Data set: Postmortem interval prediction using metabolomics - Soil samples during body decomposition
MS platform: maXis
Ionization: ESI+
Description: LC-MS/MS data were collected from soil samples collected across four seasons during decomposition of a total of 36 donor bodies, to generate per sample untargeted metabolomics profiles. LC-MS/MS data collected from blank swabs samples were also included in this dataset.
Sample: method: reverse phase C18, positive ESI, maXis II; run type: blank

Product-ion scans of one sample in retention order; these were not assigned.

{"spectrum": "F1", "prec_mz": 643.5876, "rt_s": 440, "mz": [121.0130, 137.0089, 153.0045, 155.0173, 157.0157, 171.0137, 172.0130, 173.0116, 173.0375, 337.1051, 365.1352, 391.2236, 391.3041, 392.3087, 393.3016, 407.3018, 641.4839, 643.5831], "intensity": [6, 4, 14, 4, 2, 20, 6, 4, 1, 7, 3, 2, 28, 12, 4, 4, 2, 100]}

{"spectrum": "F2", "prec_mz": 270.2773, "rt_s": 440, "mz": [111.1191, 155.1426, 158.1524, 159.1181, 169.1599, 183.1528, 204.9244, 209.2111, 233.1944, 251.2161, 270.2785], "intensity": [6, 5, 3, 3, 3, 3, 1, 3, 2, 2, 100]}

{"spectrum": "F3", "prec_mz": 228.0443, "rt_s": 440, "mz": [213.2121, 228.0408], "intensity": [3, 100]}

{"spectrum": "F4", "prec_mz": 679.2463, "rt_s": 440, "mz": [287.0827, 337.0366, 337.1047, 338.1094, 353.2869, 365.1355, 366.0814, 366.1370], "intensity": [2, 3, 57, 13, 8, 100, 3, 25]}

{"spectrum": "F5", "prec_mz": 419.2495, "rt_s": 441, "mz": [90.9389, 135.0661, 158.9642, 183.0418, 247.1806, 331.2934, 365.1710, 381.2048, 383.2809, 404.2395, 417.1425, 417.1739, 417.3167], "intensity": [91, 49, 55, 50, 85, 65, 58, 100, 43, 27, 48, 44, 45]}

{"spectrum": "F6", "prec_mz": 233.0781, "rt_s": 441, "mz": [202.1694, 233.0803], "intensity": [11, 100]}

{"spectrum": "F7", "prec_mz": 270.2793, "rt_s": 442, "mz": [95.0829, 109.0909, 127.1523, 153.1687, 167.1808, 225.2510, 226.2179, 234.2230, 235.1996, 237.1882, 239.0811, 270.2804], "intensity": [10, 15, 8, 9, 6, 5, 10, 7, 6, 7, 10, 100]}

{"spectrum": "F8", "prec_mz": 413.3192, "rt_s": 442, "mz": [148.0612, 158.9983, 160.9843, 221.1904, 275.1365, 287.1646, 296.1788, 313.1880, 325.1551, 331.1642, 354.3211, 359.3294, 373.2434, 396.3327, 411.0995, 411.2239, 411.2695, 413.3220], "intensity": [5, 6, 8, 8, 10, 8, 9, 9, 7, 5, 5, 10, 8, 5, 5, 9, 7, 100]}

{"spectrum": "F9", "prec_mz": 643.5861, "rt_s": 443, "mz": [121.0157, 137.0091, 153.0056, 154.0067, 154.9791, 155.0035, 155.0249, 170.9581, 171.0116, 172.0102, 337.1084, 389.2672, 391.3064, 392.3131, 393.3059, 407.3015, 409.2958, 643.5851], "intensity": [7, 7, 16, 4, 3, 4, 6, 5, 48, 4, 10, 3, 44, 16, 12, 5, 4, 100]}

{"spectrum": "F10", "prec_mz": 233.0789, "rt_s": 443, "mz": [177.1213, 233.0782], "intensity": [19, 100]}

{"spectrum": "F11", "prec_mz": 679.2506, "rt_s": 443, "mz": [336.9976, 337.0267, 337.1059, 338.0508, 338.1040, 339.1145, 353.2835, 365.0329, 365.1383, 366.1389, 367.1211, 676.4265, 677.3880], "intensity": [4, 3, 71, 3, 13, 2, 9, 2, 100, 29, 2, 2, 2]}

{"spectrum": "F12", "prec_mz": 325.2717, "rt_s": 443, "mz": [102.0415, 111.1182, 127.0777, 131.0885, 193.1443, 273.2177, 285.2844, 289.2840, 303.2335, 303.2755, 307.0622, 323.1887, 323.2743, 325.2711], "intensity": [5, 6, 6, 6, 9, 9, 8, 6, 7, 17, 5, 8, 5, 100]}
